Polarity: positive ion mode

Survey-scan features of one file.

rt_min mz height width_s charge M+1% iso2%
10.61 383.793 1.5e4 2 - - -
10.61 380.266 1.4e4 2 - - -
10.61 797.623 1.4e4 2 - - -
10.61 331.841 1.4e4 2 - - -
10.61 490.814 1.2e4 2 - - -
10.61 702.544 1.1e4 2 - - -
10.61 423.766 1.1e4 2 - - -
10.61 489.232 1.0e4 2 - - -
10.61 218.911 1.0e4 2 - - -
10.61 611.531 1.0e4 2 - - -
10.61 701.561 9.5e3 1 - - -
10.61 601.515 9.3e3 3 - - -
10.61 378.270 9.0e3 2 - - -
10.61 345.209 8.6e3 1 - - -
10.61 822.641 8.2e3 2 - - -
10.61 583.511 7.2e3 2 - - -
10.61 406.289 7.0e3 2 - - -
10.61 526.283 6.3e3 3 - - -
10.61 484.286 5.6e3 2 - - -
10.61 370.757 5.6e3 2 - - -
10.61 316.912 4.3e3 2 - - -
10.61 577.517 1.6e4 3 1 40 -
10.61 385.281 1.5e4 2 - - -
10.61 299.888 1.4e4 3 - - -
10.61 248.900 9.0e3 14 - - -
10.61 625.516 8.7e3 3 - - -
10.61 763.467 8.7e3 2 - - -
10.61 473.238 8.5e3 2 - - -
10.61 599.499 8.1e3 3 - - -
10.61 327.206 7.8e3 3 - - -
10.61 265.900 7.5e3 2 - - -
10.61 173.928 7.5e3 8 - - -
10.61 475.737 7.2e3 3 - - -
10.61 427.326 5.7e3 2 - - -
10.61 335.166 5.3e3 2 - - -
10.61 312.919 5.1e3 3 - - -
10.61 462.823 5.0e3 2 - - -
10.61 391.280 4.7e3 2 - - -
10.61 360.845 4.6e3 8 - - -
10.62 167.985 1.2e4 3 - - -
10.62 605.551 1.1e4 3 1 45 -
10.62 347.817 9.9e3 16 - - -
10.62 421.226 9.4e3 2 - - -
10.62 408.261 5.9e3 2 - - -
10.62 370.247 5.4e3 2 - - -
10.62 471.721 4.8e3 2 - - -
10.62 505.743 4.1e3 2 - - -
10.62 124.956 1.9e4 4 - - -
10.62 126.970 1.2e4 2 - - -
10.62 463.256 9.8e3 2 - - -
10.62 108.960 7.2e3 6 - - -
10.62 135.991 4.7e3 5 - - -
10.63 182.961 1.3e4 2 - - -
10.63 91.504 1.2e4 5 - - -
10.63 99.512 9.2e3 5 - - -
10.63 945.393 7.5e3 1 - - -
10.63 117.958 6.1e3 6 - - -
10.63 296.861 4.4e3 3 - - -
10.63 132.902 4.2e3 5 - - -
10.63 133.927 1.4e4 3 - - -
10.63 197.914 1.1e4 3 - - -
10.63 176.953 8.0e3 1 - - -
10.63 237.862 6.9e3 3 - - -
10.63 213.887 5.0e3 2 - - -
10.63 69.993 4.8e3 4 - - -
10.63 342.840 3.3e3 2 - - -
10.63 248.168 3.1e3 2 - - -
10.64 115.962 2.1e4 5 - - -
10.64 238.943 1.1e4 3 - - -
10.64 186.954 1.1e4 7 - - -
10.64 165.112 1.0e4 5 - - -
10.64 149.082 8.3e3 6 - - -
10.64 279.092 8.1e3 7 - - -
10.64 231.904 7.6e3 12 - - -
10.64 254.912 6.4e3 2 - - -
10.64 245.914 5.8e3 5 - - -
10.64 243.919 5.4e3 5 - - -
10.64 259.892 5.2e3 6 - - -
10.64 184.984 4.7e3 7 - - -
10.64 100.510 4.6e3 4 - - -
10.64 190.107 3.3e3 2 - - -
10.64 175.097 3.2e3 4 - - -
10.64 184.002 2.0e4 9 - - -
10.64 118.064 1.4e4 11 1 12 -
10.64 125.082 1.3e4 7 - - -
10.64 278.891 1.3e4 6 - - -
10.64 68.993 1.1e4 18 - - -
10.64 163.096 1.1e4 9 - - -
10.64 114.965 9.5e3 3 - - -
10.64 156.985 9.1e3 5 - - -
10.64 272.936 8.8e3 3 - - -
10.64 101.950 6.1e3 8 - - -
10.64 201.975 5.3e3 5 - - -
10.64 166.101 3.8e3 4 - - -
10.65 247.167 1.8e4 4 - - -
10.65 303.884 8.7e3 8 - - -
10.65 242.913 6.9e3 5 - - -
10.65 136.462 4.8e3 9 - - -
10.65 293.857 3.8e3 5 - - -
10.65 99.986 3.5e3 4 - - -
10.65 229.939 3.3e3 2 - - -
10.65 252.968 3.0e3 2 - - -
10.66 82.014 8.5e3 14 - - -
10.66 154.004 5.4e3 12 - - -
10.66 223.987 5.2e3 2 - - -
10.66 127.457 3.2e3 8 - - -
10.66 111.983 1.9e4 15 - - -
10.66 258.887 1.2e4 3 - - -
10.66 149.956 8.2e3 8 - - -
10.67 258.883 1.1e4 3 - - -
10.67 61.008 1.1e4 8 - - -
10.67 156.040 8.2e3 10 - - -
10.67 276.892 8.0e3 2 - - -
10.67 265.903 5.3e3 3 - - -
10.67 129.951 7.1e3 29 - - -
10.67 73.531 5.3e3 9 - - -
10.67 89.940 5.0e3 13 - - -
10.68 275.888 1.7e4 8 - - -
10.68 189.961 5.1e3 7 - - -
10.68 176.554 3.8e3 10 - - -
10.68 233.965 3.7e3 9 - - -
10.68 216.950 3.6e3 5 - - -
10.68 203.919 3.1e3 3 - - -
10.68 244.946 5.7e3 8 - - -
10.68 298.044 3.3e3 4 - - -
10.69 248.897 6.4e3 5 - - -
10.69 315.879 4.0e3 7 - - -
10.69 217.955 3.3e3 5 - - -
10.69 123.040 1.7e4 14 - - -
10.69 392.815 1.3e4 8 - - -
10.69 176.970 9.0e3 16 - - -
10.69 56.966 5.6e3 13 - - -
10.69 257.975 4.8e3 6 - - -
10.69 167.548 4.6e3 16 - - -
10.70 272.933 8.2e3 4 - - -
10.70 237.907 7.2e3 8 - - -
10.70 325.869 4.5e3 11 - - -
10.71 229.139 3.2e3 2 - - -
10.71 297.873 9.0e3 12 - - -
10.71 216.947 3.2e3 2 - - -
10.72 151.034 8.8e3 59 - - -
10.72 273.951 6.5e3 8 - - -
10.72 168.023 4.5e3 15 - - -
10.72 372.870 4.3e3 10 - - -
10.72 203.917 3.6e3 10 - - -
10.72 211.952 3.0e3 3 - - -
10.73 171.992 1.6e4 19 - - -
10.73 148.976 6.7e3 14 - - -
10.73 160.986 5.6e3 10 - - -
10.73 338.900 3.4e3 16 - - -
10.74 303.878 3.5e3 6 - - -
10.74 225.911 4.9e3 3 - - -
10.75 176.551 3.7e3 3 - - -
10.76 218.151 4.8e3 2 - - -
10.77 226.952 4.4e3 11 - - -
10.77 199.974 3.8e3 5 - - -
10.77 156.965 3.3e3 5 - - -
10.79 279.096 7.1e3 2 - - -
10.79 322.871 3.5e3 18 - - -
10.80 218.974 1.4e4 23 - - -
10.80 302.928 7.4e3 19 - - -
10.80 363.896 3.2e3 12 - - -
10.81 279.913 4.0e3 24 - - -
10.81 176.553 3.2e3 17 - - -
10.82 260.922 9.6e3 6 - - -
10.83 98.512 8.3e3 23 - - -
10.83 210.936 3.6e3 22 - - -
10.84 248.897 6.2e3 3 - - -
10.84 261.898 5.5e3 9 - - -
10.85 231.904 3.9e3 2 - - -
10.85 218.148 5.1e3 3 - - -
10.85 166.469 4.4e3 8 - - -
10.87 90.008 3.1e3 7 - - -
10.88 152.996 3.8e3 28 - - -
10.88 175.533 3.4e3 8 - - -
10.88 199.973 4.5e3 14 - - -
10.89 111.972 1.3e4 2 - - -
10.89 347.818 5.0e3 19 - - -
10.89 175.535 3.6e3 23 - - -
10.90 276.895 9.9e3 18 - - -
10.90 234.946 7.9e3 26 - - -
10.90 307.905 5.9e3 42 - - -
10.90 157.464 3.9e3 21 - - -
10.90 323.877 5.0e3 32 - - -
10.90 158.482 3.1e3 23 - - -
10.91 318.897 9.4e3 22 - - -
10.91 145.956 5.6e3 32 - - -
10.91 166.469 4.6e3 17 - - -
10.91 258.887 1.2e4 26 - - -
10.93 336.907 4.3e3 33 - - -
10.93 334.871 6.9e3 22 - - -
10.93 246.861 4.4e3 25 - - -
10.93 272.933 3.4e3 3 - - -
10.93 231.898 3.2e3 4 - - -
10.94 248.900 6.2e3 8 - - -
10.94 193.926 3.8e3 18 - - -
10.94 261.898 5.6e3 4 - - -
10.95 155.988 5.8e3 2 - - -
10.96 277.867 5.2e3 2 - - -
10.96 202.997 3.4e3 23 - - -
